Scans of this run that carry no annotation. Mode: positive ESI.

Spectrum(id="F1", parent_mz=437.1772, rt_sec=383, peak_mz=[144.8394,209.0929,234.9192,266.8873,293.1214,298.9791,304.1001,310.0169,331.2145,347.1598,354.3959,367.2308,373.1498,390.2903], abundance=[0.82,0.77,0.98,1.00,0.87,0.79,0.82,0.94,0.79,0.82,0.81,0.89,0.79,0.79])

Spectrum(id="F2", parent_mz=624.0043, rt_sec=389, peak_mz=[329.9673,331.9514,393.9732,395.9721,413.9815,415.9782,457.9837,475.9960,476.0072,477.9909,540.0060,541.0085,558.0122,622.0291], abundance=[0.02,0.03,0.03,0.02,0.03,0.02,0.02,0.02,0.02,0.09,0.12,0.04,0.07,1.00])

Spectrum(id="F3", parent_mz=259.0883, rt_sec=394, peak_mz=[98.9724,115.9635,117.9565,120.0441,131.0623,150.9768,157.0625,159.1254,162.0283,174.9584,180.0798,192.8793,228.0776,232.0986], abundance=[1.00,0.73,0.42,0.39,0.42,0.42,0.45,0.43,0.39,0.44,0.40,0.39,0.42,0.43])

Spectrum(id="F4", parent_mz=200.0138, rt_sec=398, peak_mz=[85.0883,98.9745,100.9634,116.9804,118.9619,126.9494,133.0764,134.9942,158.0116,169.0728,171.1215,172.9772,177.0564,187.0014], abundance=[0.18,1.00,0.15,0.20,0.14,0.18,0.17,0.14,0.15,0.14,0.14,0.16,0.16,0.14])

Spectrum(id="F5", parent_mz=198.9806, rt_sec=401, peak_mz=[98.9745,100.9573,100.9873,105.0768,116.9816,134.9586,145.0284,156.9753,157.0404,159.9571,171.1004,176.0046,183.0868,184.0649], abundance=[1.00,0.13,0.12,0.12,0.15,0.12,0.12,0.12,0.12,0.14,0.13,0.12,0.12,0.12])

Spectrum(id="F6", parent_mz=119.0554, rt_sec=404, peak_mz=[68.0370,71.0486,80.9500,92.0485], abundance=[0.45,0.32,0.52,1.00])

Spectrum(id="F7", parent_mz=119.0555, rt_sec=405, peak_mz=[48.0354,83.0479,92.0490,93.0520,114.9766], abundance=[0.41,0.36,1.00,0.37,0.27])

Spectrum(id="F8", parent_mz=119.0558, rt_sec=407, peak_mz=[55.9827,92.0489,93.0469,105.9203], abundance=[0.36,1.00,0.54,0.41])

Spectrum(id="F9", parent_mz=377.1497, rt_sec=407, peak_mz=[98.9769,101.1112,119.0636,199.0427,255.1119,261.1006,297.1115,317.1451,319.1317,335.1545,336.1572,353.1745,361.1394,375.2534], abundance=[0.14,0.12,0.13,0.13,0.15,0.14,0.14,0.59,0.21,1.00,0.20,0.27,0.13,0.14])

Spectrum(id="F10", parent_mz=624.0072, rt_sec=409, peak_mz=[329.9662,331.9561,331.9924,351.9561,393.9677,413.9736,455.9790,457.9814,476.0041,477.9900,540.0049,541.0226,558.0127,622.0289], abundance=[0.03,0.02,0.02,0.04,0.03,0.03,0.03,0.02,0.04,0.09,0.14,0.03,0.05,1.00])

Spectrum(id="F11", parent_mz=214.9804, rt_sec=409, peak_mz=[98.9729,114.9461,115.9443,117.9702,130.9662,131.9491,132.9577,133.9608,142.9550,145.0726,148.9800,155.0678,159.0982,173.9614], abundance=[0.15,0.28,0.13,0.14,0.13,0.22,1.00,0.15,0.63,0.16,0.14,0.17,0.14,0.24])

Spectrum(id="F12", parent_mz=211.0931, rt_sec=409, peak_mz=[130.9639,131.0695,132.9616,142.9576,154.8945,156.9705,157.0278,160.8790,167.0591,168.0601,196.0987,196.1438,196.9610,209.1155], abundance=[1.00,0.74,0.71,0.83,0.76,0.73,0.76,0.73,0.82,0.79,0.97,0.76,0.77,0.79])

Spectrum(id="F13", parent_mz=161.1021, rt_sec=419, peak_mz=[86.9178,91.1243,98.9572,108.1196,113.0336,119.0626,120.0662,131.0609,132.0457,132.0679,133.0688,143.0648,145.0764,146.0809], abundance=[0.06,0.05,0.05,0.06,0.05,0.15,0.05,0.20,0.06,1.00,0.17,0.06,0.35,0.16])

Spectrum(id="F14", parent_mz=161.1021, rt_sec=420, peak_mz=[78.9141,92.0511,116.1351,119.0614,121.0049,131.0606,132.0116,132.0686,133.0792,140.0004,144.9015,145.0756,146.0813,148.0834], abundance=[0.09,0.05,0.07,0.09,0.05,0.36,0.07,1.00,0.08,0.08,0.06,0.49,0.24,0.06])

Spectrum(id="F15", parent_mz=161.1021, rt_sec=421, peak_mz=[65.0696,92.0472,98.9768,102.0310,117.0409,119.0588,131.0589,132.0672,133.0777,134.0759,139.0137,145.0770,146.0852,147.0933], abundance=[0.12,0.12,0.23,0.10,0.13,0.16,0.10,1.00,0.11,0.17,0.10,0.53,0.13,0.10])

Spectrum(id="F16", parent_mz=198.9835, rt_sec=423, peak_mz=[98.9739,99.9825,100.0720,116.9743,118.9616,126.9676,138.9622,140.0054,140.9572,143.0759,144.9577,146.0551,155.0679,179.0329], abundance=[1.00,0.21,0.12,0.12,0.13,0.12,0.12,0.13,0.13,0.13,0.18,0.10,0.12,0.11])

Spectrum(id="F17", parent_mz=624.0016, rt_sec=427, peak_mz=[227.9246,269.9430,289.9441,309.9572,310.9271,331.9546,393.9690,455.9863,475.9861,477.9877,540.0056,541.0083,558.0220,622.0273], abundance=[0.02,0.02,0.03,0.03,0.02,0.03,0.05,0.04,0.03,0.04,0.15,0.04,0.04,1.00])

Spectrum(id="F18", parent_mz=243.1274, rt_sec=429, peak_mz=[98.9739,99.9744,102.9652,116.9851,118.9290,121.0179,138.0283,147.1264,151.9758,159.0022,163.1010,182.9705,184.0296,196.1661], abundance=[1.00,0.13,0.13,0.12,0.12,0.12,0.14,0.12,0.12,0.12,0.13,0.12,0.12,0.13])

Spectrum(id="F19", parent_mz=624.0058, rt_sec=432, peak_mz=[289.9475,311.9413,331.9551,373.9624,393.9748,395.9679,415.9761,455.9849,475.9971,477.9850,540.0049,541.0168,558.0253,622.0265], abundance=[0.04,0.02,0.03,0.04,0.06,0.03,0.03,0.04,0.04,0.05,0.17,0.04,0.04,1.00])

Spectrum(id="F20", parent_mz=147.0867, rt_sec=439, peak_mz=[92.0462,104.0487,119.0604,120.0646,131.0609,132.0687,133.0706,134.0737], abundance=[0.01,0.04,0.13,0.01,0.46,1.00,0.10,0.02])

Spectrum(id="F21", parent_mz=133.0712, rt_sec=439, peak_mz=[55.0450,64.8918,91.0352,91.0580,92.0473,93.0557,96.9575,104.0480,105.8571,106.0681,118.0526,118.0743,131.0617], abundance=[0.21,0.29,0.20,0.22,1.00,0.22,0.24,0.23,0.22,0.20,0.47,0.23,0.43])

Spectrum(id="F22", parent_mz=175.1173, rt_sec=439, peak_mz=[98.9751,105.0584,107.9751,119.0609,131.0596,132.0686,133.0739,135.0607,141.1182,145.0767,146.0827,146.1072,147.0835,173.1109], abundance=[0.02,0.02,0.02,0.07,0.27,1.00,0.17,0.02,0.02,0.11,0.07,0.03,0.02,0.02])

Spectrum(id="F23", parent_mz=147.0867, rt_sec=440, peak_mz=[92.0510,104.0488,118.0529,119.0601,131.0606,132.0689,133.0704,134.0814], abundance=[0.02,0.05,0.01,0.16,0.52,1.00,0.08,0.01])

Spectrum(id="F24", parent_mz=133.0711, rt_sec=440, peak_mz=[72.9419,87.0810,91.0446,92.0494,93.0578,97.1083,103.9140,104.0519,116.0388,119.0529,121.0860,129.0445,131.0576], abundance=[0.31,0.26,0.32,1.00,0.27,0.25,0.29,0.22,0.27,0.23,0.29,0.33,0.53])

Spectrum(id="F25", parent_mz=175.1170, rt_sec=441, peak_mz=[92.0493,98.9746,119.0597,131.0607,132.0684,133.0713,134.0761,143.0642,144.0816,145.0755,146.0830,159.0938,160.0971,173.1001], abundance=[0.02,0.02,0.08,0.22,1.00,0.07,0.02,0.02,0.02,0.14,0.02,0.08,0.02,0.03])

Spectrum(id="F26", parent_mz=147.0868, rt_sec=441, peak_mz=[92.0475,105.0558,119.0601,120.0652,131.0612,132.0683,133.0709,145.0762], abundance=[0.03,0.01,0.15,0.01,0.45,1.00,0.07,0.01])

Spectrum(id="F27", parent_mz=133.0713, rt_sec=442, peak_mz=[58.0173,58.9924,72.0985,81.0287,92.0486,93.0571,98.8603,107.9378,118.0514,118.0685,129.8546,131.0588], abundance=[0.21,0.30,0.18,0.33,1.00,0.31,0.23,0.15,0.18,0.28,0.15,0.54])

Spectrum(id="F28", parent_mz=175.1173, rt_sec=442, peak_mz=[62.0808,93.0192,94.9452,98.9746,116.8908,119.0607,131.0605,132.0681,133.0712,145.0771,146.0828,147.0889,158.0820,159.0922], abundance=[0.02,0.02,0.02,0.02,0.02,0.08,0.25,1.00,0.13,0.13,0.05,0.02,0.03,0.04])

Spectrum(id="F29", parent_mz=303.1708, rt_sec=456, peak_mz=[118.9989,121.0142,137.0108,138.9900,147.0185,153.0041,155.0227,171.0138,203.0984,204.0880,212.2338,219.0884,221.1084,222.1058], abundance=[0.20,1.00,0.71,0.15,0.11,0.35,0.17,0.13,0.21,0.12,0.15,0.15,0.28,0.16])

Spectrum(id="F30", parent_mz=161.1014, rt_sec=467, peak_mz=[102.9654,104.0513,116.0580,119.0607,119.9725,121.0859,131.0602,132.0688,133.0743,144.0792,145.0766,146.0835,155.0408,159.0902], abundance=[0.11,0.11,0.10,0.16,0.11,0.10,0.34,1.00,0.18,0.10,0.47,0.39,0.10,0.10])

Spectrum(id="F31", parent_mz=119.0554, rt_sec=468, peak_mz=[68.0469,92.0466,92.0646,93.0512,98.9731,107.0883], abundance=[0.49,1.00,0.51,0.67,0.29,0.42])

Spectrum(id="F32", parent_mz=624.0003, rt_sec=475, peak_mz=[186.9630,245.9479,289.9496,331.9480,352.9584,393.9692,413.9759,455.9874,456.9922,477.9887,540.0056,541.0011,558.0008,622.0271], abundance=[0.03,0.03,0.03,0.04,0.03,0.04,0.04,0.04,0.03,0.04,0.11,0.05,0.03,1.00])

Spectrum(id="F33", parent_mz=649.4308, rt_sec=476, peak_mz=[107.9688,147.0880,184.8862,237.9771,304.9572,336.0673,347.2299,409.9591,486.3781,513.8813,524.7163,597.2500,615.8010,647.4595], abundance=[1.00,0.74,0.63,0.74,0.58,0.59,0.70,0.58,0.68,0.64,0.57,0.64,0.58,0.61])

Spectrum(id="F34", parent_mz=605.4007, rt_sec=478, peak_mz=[199.0738,263.1902,271.0520,280.9495,290.9770,301.1423,335.1346,343.1399,388.8106,395.1137,419.9237,456.0483,497.7720,554.9863], abundance=[0.57,0.65,0.69,0.60,0.56,0.61,0.58,1.00,0.68,0.60,0.55,0.66,0.65,0.60])

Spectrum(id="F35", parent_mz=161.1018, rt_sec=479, peak_mz=[92.0473,95.9885,98.9795,103.0541,118.0632,119.0589,131.0575,132.0300,132.0681,133.0696,145.0765,146.0837,147.0856,159.0905], abundance=[0.07,0.09,0.09,0.08,0.08,0.26,0.47,0.10,1.00,0.22,0.39,0.40,0.06,0.08])

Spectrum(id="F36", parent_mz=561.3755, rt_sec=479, peak_mz=[230.9491,271.1236,276.9568,309.1277,318.8990,353.9351,427.1011,437.0587,465.3270,480.0345,496.2639,513.0693,559.1486,559.5068], abundance=[0.63,0.71,0.69,0.74,0.65,0.68,0.75,0.71,0.75,0.68,0.66,0.71,0.71,1.00])

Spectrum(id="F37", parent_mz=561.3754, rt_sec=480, peak_mz=[104.9870,133.0854,159.0755,163.0326,184.8832,187.0038,193.0094,211.9954,343.1320,354.6762,373.9448,391.6822,497.1237,509.4184], abundance=[0.75,0.70,0.81,0.67,0.78,0.86,0.64,1.00,0.66,0.70,0.70,0.66,0.84,0.69])

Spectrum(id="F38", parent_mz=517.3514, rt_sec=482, peak_mz=[151.0478,160.0575,187.0027,239.7591,272.1000,298.1022,322.2778,342.2298,343.2238,395.8563,418.0585,427.7915,433.0806,477.0673], abundance=[0.64,0.61,1.00,0.72,0.59,0.59,0.70,0.58,0.73,0.68,0.64,0.58,0.68,0.69])

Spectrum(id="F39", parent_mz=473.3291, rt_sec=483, peak_mz=[95.0070,133.9768,192.0545,212.0443,226.9799,228.9736,285.3389,296.8464,311.1269,369.1420,374.9294,404.2604,433.1301,471.2128], abundance=[1.00,0.98,0.98,0.87,0.87,0.90,0.87,0.87,0.96,0.94,0.96,0.94,0.92,0.90])

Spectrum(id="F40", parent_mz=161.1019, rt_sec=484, peak_mz=[96.9240,104.0466,110.8955,116.8755,119.0578,131.0599,131.0923,132.0677,133.0737,134.1063,134.8946,145.0763,146.0812,147.0758], abundance=[0.07,0.08,0.08,0.08,0.07,0.36,0.07,1.00,0.14,0.10,0.07,0.43,0.20,0.07])

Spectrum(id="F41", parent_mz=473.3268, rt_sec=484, peak_mz=[147.0879,156.8908,159.9569,254.0628,254.9828,325.0110,337.1282,345.2421,373.8215,387.1671,396.9808,403.1419,427.2735,435.0279], abundance=[0.86,0.72,0.46,0.50,0.56,0.54,0.63,0.72,0.78,1.00,0.50,0.69,0.63,0.63])

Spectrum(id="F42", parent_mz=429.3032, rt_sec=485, peak_mz=[104.9896,142.0739,182.9579,184.8827,186.9956,254.1295,265.8094,268.9940,271.0418,301.8951,325.8651,344.2380,414.1485,415.1527], abundance=[1.00,0.42,0.43,0.42,0.48,0.44,0.63,0.44,0.60,0.42,0.54,0.54,0.45,0.47])

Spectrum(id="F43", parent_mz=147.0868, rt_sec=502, peak_mz=[92.0463,104.0491,119.0611,120.0610,131.0606,132.0679,133.0720,133.1595], abundance=[0.02,0.03,0.09,0.02,0.36,1.00,0.08,0.01])

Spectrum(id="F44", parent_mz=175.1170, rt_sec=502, peak_mz=[90.1095,98.9780,99.0758,104.0510,119.0584,126.9767,131.0612,132.0687,133.0710,145.0754,146.0826,147.0919,159.0912,173.1089], abundance=[0.02,0.04,0.02,0.04,0.08,0.03,0.27,1.00,0.15,0.18,0.07,0.06,0.04,0.03])

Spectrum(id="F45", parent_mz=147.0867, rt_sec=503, peak_mz=[66.9618,92.0491,104.0464,105.0571,119.0593,119.9136,120.0582,130.8990,131.0607,131.8905,132.0689,133.0716,145.0740], abundance=[0.01,0.03,0.03,0.03,0.13,0.01,0.02,0.01,0.51,0.01,1.00,0.10,0.01])

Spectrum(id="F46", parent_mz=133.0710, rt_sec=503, peak_mz=[53.0374,92.0477,104.0501,106.0637,110.1117,118.0549,119.0528,131.0620], abundance=[0.44,1.00,0.28,0.32,0.27,0.65,0.33,0.37])

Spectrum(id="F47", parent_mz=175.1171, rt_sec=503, peak_mz=[50.0281,64.0533,79.9919,104.0449,105.9265,118.9118,119.0622,131.0604,132.0689,133.0715,145.0771,146.0838,159.0914,163.1850], abundance=[0.02,0.02,0.02,0.04,0.03,0.02,0.14,0.23,1.00,0.07,0.14,0.05,0.03,0.02])

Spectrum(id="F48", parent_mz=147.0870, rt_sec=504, peak_mz=[92.0491,104.0502,105.0546,119.0610,120.0630,130.9856,131.0607,132.0687,133.0719,134.0685,145.0888], abundance=[0.02,0.05,0.02,0.17,0.02,0.01,0.45,1.00,0.07,0.01,0.01])

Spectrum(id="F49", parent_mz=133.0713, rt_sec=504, peak_mz=[71.9264,82.1046,84.0040,91.0409,92.0489,114.8423,118.0522,119.0595,128.0615,131.0613], abundance=[0.17,0.14,0.18,0.20,1.00,0.21,0.39,0.20,0.14,0.51])

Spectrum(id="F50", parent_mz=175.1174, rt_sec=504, peak_mz=[48.0119,90.0229,92.0470,92.0856,104.0499,131.0603,132.0689,133.0730,145.0771,146.0853,147.0890,159.0940,160.0968,173.1033], abundance=[0.02,0.02,0.02,0.02,0.04,0.41,1.00,0.09,0.14,0.07,0.03,0.06,0.04,0.02])

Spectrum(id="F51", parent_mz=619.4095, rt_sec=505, peak_mz=[245.9330,349.9626,351.0171,351.9583,352.9487,393.9693,415.9694,455.9778,457.9813,477.9835,478.0246,540.0035,540.9998,558.0212], abundance=[0.30,0.34,0.30,0.32,0.50,0.80,0.37,0.31,0.57,0.81,0.45,1.00,0.40,0.48])

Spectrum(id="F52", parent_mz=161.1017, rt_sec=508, peak_mz=[56.0035,69.0808,93.0515,119.0593,124.0423,131.0606,132.0687,132.0982,133.0863,133.9583,139.8660,145.0772,146.0824,147.0893], abundance=[0.07,0.09,0.10,0.09,0.11,0.45,1.00,0.14,0.11,0.09,0.08,0.62,0.32,0.17])

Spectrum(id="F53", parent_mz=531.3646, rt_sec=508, peak_mz=[147.0925,184.8918,210.0336,228.8862,228.9795,250.9972,262.9861,324.0864,330.9348,364.0773,369.1375,384.8357,448.2454,487.2144], abundance=[0.60,0.95,0.64,0.63,1.00,0.72,0.90,0.89,0.60,0.61,0.70,0.76,0.64,0.70])

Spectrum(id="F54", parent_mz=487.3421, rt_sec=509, peak_mz=[103.9564,104.9971,151.0184,214.0355,216.1032,292.8824,329.9951,338.1658,361.0143,371.2076,384.1692,437.1747,437.2205,467.1725], abundance=[0.74,1.00,0.82,0.64,0.62,0.62,0.74,0.65,0.67,0.78,0.76,0.82,0.69,0.62])

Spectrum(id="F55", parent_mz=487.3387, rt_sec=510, peak_mz=[184.8803,187.0018,225.1113,244.9444,260.8718,278.8893,322.9528,370.8935,375.8156,430.2999,437.1830,465.0516,466.0471,477.0498], abundance=[0.62,0.67,0.51,0.56,0.51,1.00,0.71,0.51,0.65,0.54,0.60,0.59,0.58,0.55])

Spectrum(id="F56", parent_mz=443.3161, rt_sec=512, peak_mz=[104.9889,208.9830,233.0053,262.0132,267.0132,272.9929,325.0789,325.6636,359.1361,360.1420,365.1482,375.1681,398.8886,434.2482], abundance=[0.56,0.50,0.59,0.53,0.55,0.56,0.69,0.60,1.00,0.67,0.62,0.59,0.64,0.60])

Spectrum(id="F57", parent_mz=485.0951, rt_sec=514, peak_mz=[119.0570,127.0034,199.2053,224.0653,234.0021,237.0877,285.8666,297.0765,347.1956,357.1501,367.9696,401.1678,465.0559,482.3480], abundance=[0.55,0.60,0.68,0.60,0.72,0.61,0.69,0.63,0.57,0.72,0.57,0.63,1.00,0.63])

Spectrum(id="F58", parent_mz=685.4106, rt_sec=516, peak_mz=[177.0432,268.9919,317.8777,352.9226,357.1552,358.1533,360.1356,417.0478,440.1789,454.9323,486.8387,520.2709,522.9459,591.2632], abundance=[0.61,1.00,0.58,0.65,0.80,0.83,0.55,0.58,0.83,0.66,0.59,0.58,0.61,0.61])

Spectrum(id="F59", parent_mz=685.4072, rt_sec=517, peak_mz=[173.0181,182.0286,215.0703,320.9130,357.1412,416.9320,419.9160,421.9642,422.0867,444.8938,482.9287,508.9934,534.0460,545.0393], abundance=[0.41,0.44,0.43,0.40,1.00,0.40,0.40,0.45,0.40,0.53,0.39,0.40,0.45,0.48])

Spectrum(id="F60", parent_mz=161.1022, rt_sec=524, peak_mz=[92.0585,103.0062,104.0523,109.8474,118.0595,131.0614,132.0681,133.0721,135.1033,142.0367,145.0771,146.0827,147.0886,147.1128], abundance=[0.14,0.11,0.12,0.13,0.10,0.38,1.00,0.11,0.12,0.11,0.37,0.17,0.11,0.13])

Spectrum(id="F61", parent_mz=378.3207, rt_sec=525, peak_mz=[129.9883,137.0799,211.9936,215.0621,226.8945,249.9069,249.9635,251.0588,253.0415,265.0300,282.0315,294.2198,298.9492,376.2460], abundance=[0.73,0.69,0.71,0.66,0.64,0.61,0.56,0.83,1.00,0.64,0.70,0.73,0.67,0.71])

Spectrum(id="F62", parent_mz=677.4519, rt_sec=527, peak_mz=[187.0038,269.0063,270.9999,277.2033,349.9055,352.2740,418.9804,423.1835,512.8919,514.0455,520.7808,608.3882,663.4494,675.5033], abundance=[0.83,1.00,0.45,0.48,0.48,0.49,0.52,0.50,0.47,0.58,0.47,0.60,0.62,0.45])

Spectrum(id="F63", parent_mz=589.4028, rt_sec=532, peak_mz=[104.9896,105.9966,154.1266,184.8920,185.0004,203.1836,263.0049,310.3132,349.0157,366.8854,375.9181,465.0541,486.8973,587.5499], abundance=[0.18,0.15,0.17,0.16,0.16,0.16,0.15,0.16,0.17,0.16,0.15,0.16,0.19,1.00])

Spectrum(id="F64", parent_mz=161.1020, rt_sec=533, peak_mz=[92.0515,104.0462,113.9385,119.0669,131.0625,131.0873,131.8637,132.0675,133.0748,145.0811,146.0831,146.1111,147.0957,159.0938], abundance=[0.10,0.08,0.10,0.10,0.30,0.10,0.09,1.00,0.17,0.27,0.28,0.13,0.10,0.08])

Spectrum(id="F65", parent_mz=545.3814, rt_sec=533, peak_mz=[105.0059,147.0887,175.1332,183.9578,187.0101,194.9991,238.0116,248.1338,262.8976,353.2562,381.9646,382.0540,401.2617,419.1106], abundance=[0.66,0.92,0.63,0.66,0.81,0.81,0.75,0.71,0.64,0.68,0.73,0.71,1.00,0.66])

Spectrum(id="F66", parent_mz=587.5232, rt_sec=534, peak_mz=[123.0485,133.0837,165.1066,181.0189,202.1107,228.8937,313.1560,324.9375,341.0886,350.8943,357.1390,424.8951,461.0704,546.1693], abundance=[0.72,0.73,1.00,0.79,0.73,0.69,0.72,0.73,0.68,0.71,0.73,0.90,0.76,0.72])

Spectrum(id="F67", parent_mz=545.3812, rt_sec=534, peak_mz=[154.9696,175.1258,189.0033,218.9994,223.0646,236.9390,278.0246,320.9423,323.1692,331.7845,406.8339,418.9437,457.2567,530.9177], abundance=[0.66,0.66,0.73,0.64,0.78,0.78,0.81,1.00,0.70,0.69,0.77,0.88,0.72,0.69])

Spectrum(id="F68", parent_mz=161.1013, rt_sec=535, peak_mz=[55.0701,81.0094,110.9067,119.0603,131.0597,132.0686,133.0706,133.0999,133.1274,145.0507,145.0783,146.0889,146.1160,147.0840], abundance=[0.09,0.09,0.12,0.11,0.34,1.00,0.17,0.10,0.10,0.11,0.39,0.10,0.08,0.14])

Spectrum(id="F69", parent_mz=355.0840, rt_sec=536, peak_mz=[93.0675,122.0051,146.0944,167.9451,186.9993,217.0909,227.0251,228.0282,229.0243,237.0234,239.0189,255.0487,265.0514,272.9685], abundance=[0.21,0.18,0.18,0.18,0.18,0.18,1.00,0.35,0.36,0.41,0.29,0.23,0.25,0.18])

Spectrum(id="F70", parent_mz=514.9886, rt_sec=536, peak_mz=[104.9934,129.9843,140.0999,184.8893,186.9959,241.9518,269.0036,290.0698,377.3115,402.2306,454.0098,471.7687,493.9436,513.4597], abundance=[0.33,0.14,0.16,0.14,1.00,0.13,0.52,0.13,0.13,0.13,0.14,0.13,0.13,0.19])

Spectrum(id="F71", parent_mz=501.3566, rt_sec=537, peak_mz=[122.1017,133.1663,147.0919,148.1036,159.0888,186.9978,187.0892,228.0161,293.9775,340.9931,437.1440,438.8754,455.6889,487.4239], abundance=[0.61,0.50,1.00,0.45,0.40,0.78,0.46,0.49,0.39,0.40,0.38,0.38,0.41,0.40])

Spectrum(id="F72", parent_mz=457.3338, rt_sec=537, peak_mz=[147.0908,159.0812,184.9923,188.1267,199.0408,211.9935,213.0081,250.0200,264.9781,269.0004,283.0409,353.0581,431.1443,455.0651], abundance=[0.97,0.81,0.76,0.92,0.85,1.00,0.73,0.81,0.68,0.75,0.76,0.76,0.73,0.69])

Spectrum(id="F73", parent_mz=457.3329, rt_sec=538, peak_mz=[129.9832,195.9749,199.0716,209.1021,211.9992,255.0190,287.3089,305.8025,372.2639,376.3305,388.1258,434.2133,441.1777,455.2091], abundance=[1.00,0.52,0.47,0.47,0.48,0.53,0.49,0.46,0.51,0.57,0.48,0.49,0.63,0.47])

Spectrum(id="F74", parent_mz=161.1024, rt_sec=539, peak_mz=[92.0496,96.1254,118.0548,118.0724,119.0599,119.0849,129.0427,131.0627,132.0685,133.0681,145.0773,146.0831,148.0912,159.0912], abundance=[0.08,0.07,0.10,0.08,0.13,0.07,0.09,0.28,1.00,0.07,0.33,0.29,0.08,0.13])

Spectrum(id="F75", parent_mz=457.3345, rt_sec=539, peak_mz=[104.9924,125.1019,129.9867,184.9030,198.0825,221.0731,244.1714,269.0007,271.0823,271.9179,291.9625,303.0131,322.2296,455.3408], abundance=[1.00,0.57,0.88,0.58,0.76,0.59,0.61,0.55,0.65,0.61,0.57,0.57,0.68,0.76])

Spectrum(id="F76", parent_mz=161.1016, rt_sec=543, peak_mz=[92.0518,99.1141,104.0424,119.0595,120.0648,131.0616,132.0682,133.0657,134.0977,135.0969,145.0781,145.8159,146.0867,147.0987], abundance=[0.14,0.12,0.09,0.16,0.13,0.24,1.00,0.09,0.09,0.11,0.80,0.10,0.45,0.10])

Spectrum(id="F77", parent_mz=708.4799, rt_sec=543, peak_mz=[294.9883,386.9447,439.2103,495.2675,551.3271,551.3464,551.4068,607.3964,608.3832,608.4142,663.4550,664.4864,665.4653,671.0259], abundance=[0.20,0.19,0.28,0.30,0.42,0.48,0.34,1.00,0.24,0.26,0.38,0.22,0.27,0.19])

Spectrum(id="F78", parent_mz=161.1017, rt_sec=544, peak_mz=[45.9065,59.9882,119.0582,120.0603,126.0380,129.8529,131.0604,131.9439,132.0688,133.0703,145.0780,146.0900,147.0935], abundance=[0.05,0.06,0.29,0.05,0.06,0.10,0.34,0.09,1.00,0.17,0.32,0.06,0.07])

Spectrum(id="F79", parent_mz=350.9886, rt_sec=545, peak_mz=[60.9564,92.8759,104.9933,105.9926,126.9057,184.8917,186.9982,187.0294,187.9988,197.0821,207.8907,212.0140,269.0024,349.2672], abundance=[0.15,0.15,1.00,0.15,0.14,0.47,0.42,0.12,0.16,0.15,0.14,0.12,0.19,0.11])

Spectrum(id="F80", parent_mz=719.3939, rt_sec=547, peak_mz=[229.0018,308.9861,338.0035,350.8871,353.7351,393.9936,408.9588,437.9181,445.7387,450.8501,530.0478,533.1426,706.3206,717.0101], abundance=[0.95,0.79,0.82,0.82,0.84,0.98,0.86,0.89,1.00,0.79,0.88,0.98,0.96,0.89])

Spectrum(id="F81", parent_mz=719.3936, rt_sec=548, peak_mz=[104.9892,129.9866,175.0492,187.9988,222.9163,228.9773,292.9593,373.9009,393.0233,404.3193,416.9034,442.2275,472.9013,552.3638], abundance=[0.62,0.50,0.53,0.49,0.49,1.00,0.47,0.54,0.47,0.48,0.51,0.48,0.47,0.47])

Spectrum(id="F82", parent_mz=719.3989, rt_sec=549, peak_mz=[228.9884,269.0016,379.0479,390.8736,414.9039,438.0804,449.9386,478.9399,492.1598,514.0142,536.9007,559.4952,642.1600,717.1422], abundance=[1.00,0.57,0.69,0.59,0.63,0.59,0.64,0.58,0.60,0.74,0.60,0.59,0.60,0.67])

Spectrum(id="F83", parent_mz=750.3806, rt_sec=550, peak_mz=[119.9273,227.2143,268.9958,301.1194,501.9443,509.0308,689.0084,709.3799,710.3851,711.3895,711.4663,712.0292,712.3798,712.4244], abundance=[0.14,0.13,0.11,0.12,0.11,0.11,0.11,1.00,0.28,0.49,0.19,0.17,0.25,0.20])

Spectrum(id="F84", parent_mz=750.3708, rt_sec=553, peak_mz=[104.9918,186.9989,268.9972,353.0851,371.1660,408.9674,532.8633,559.9711,693.3524,709.3878,710.3878,710.4647,711.3856,712.3784], abundance=[0.10,0.11,0.24,0.10,0.14,0.12,0.10,0.10,0.12,1.00,0.28,0.14,0.50,0.20])

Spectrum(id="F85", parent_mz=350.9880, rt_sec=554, peak_mz=[103.0711,104.9929,106.9614,151.9622,181.8713,184.8877,185.8889,186.9985,187.9956,188.0237,244.9062,269.0082,270.0823,349.1862], abundance=[0.12,0.70,0.11,0.13,0.13,0.20,0.11,1.00,0.24,0.11,0.11,0.13,0.14,0.14])

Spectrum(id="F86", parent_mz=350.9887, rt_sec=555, peak_mz=[104.9917,109.1048,128.9505,134.1000,184.8908,184.9874,185.8946,186.9975,189.0804,203.9019,206.9488,237.0305,269.0023,349.1727], abundance=[1.00,0.13,0.12,0.12,0.34,0.11,0.23,0.79,0.10,0.13,0.15,0.23,0.28,0.11])

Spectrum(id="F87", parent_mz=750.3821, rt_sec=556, peak_mz=[158.0749,224.8864,268.9964,269.0518,362.7726,480.8616,589.5413,709.3828,709.6868,710.3884,711.3765,712.4042,712.4143,725.8240], abundance=[0.13,0.12,0.19,0.14,0.12,0.13,0.12,1.00,0.19,0.45,0.52,0.20,0.27,0.14])

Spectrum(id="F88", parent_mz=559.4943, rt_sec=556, peak_mz=[169.1071,184.8818,187.0063,187.9989,228.9879,252.8806,259.2192,266.9765,309.9132,315.1729,335.9415,371.1639,425.0681,498.9733], abundance=[0.33,0.40,0.69,0.35,1.00,0.33,0.33,0.35,0.35,0.38,0.36,0.56,0.37,0.35])

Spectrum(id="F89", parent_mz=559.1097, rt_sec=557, peak_mz=[128.9457,182.1901,223.0691,225.0666,228.9869,244.9490,250.2308,299.0627,317.0957,357.0940,358.0679,371.1651,371.2406,557.5343], abundance=[0.65,0.49,0.55,0.49,0.69,0.54,0.50,1.00,0.53,0.50,0.50,0.86,0.63,0.71])

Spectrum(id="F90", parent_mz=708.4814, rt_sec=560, peak_mz=[301.2114,439.2101,440.2162,495.2711,496.2666,497.2880,551.3307,552.3354,607.3979,608.3967,609.3931,663.4593,664.4554,665.4465], abundance=[0.11,0.14,0.10,0.67,0.21,0.11,0.96,0.45,1.00,0.42,0.13,0.86,0.37,0.11])

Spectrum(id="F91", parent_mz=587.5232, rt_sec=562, peak_mz=[181.0191,184.8855,186.9994,251.1409,257.0399,260.8093,341.0632,357.1505,467.1929,533.8684,549.3719,559.8010,585.3425,585.4484], abundance=[0.64,0.73,0.68,0.76,0.82,0.62,0.73,0.64,0.70,0.70,0.68,0.71,0.62,1.00])

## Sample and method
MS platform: impact
Study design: Marine sea surface water and sea spray aerosol samples were collected over a period of weeks in a mesocosm-type study (CAICE). Surface water was extracted on C18 or carbon (CARB) solid-phase filters and compared with aerosol samples by LC-MS.
Material: sea spray aerosol
Extract: aerosol headspace collection
Method: injection 10 uL
Study: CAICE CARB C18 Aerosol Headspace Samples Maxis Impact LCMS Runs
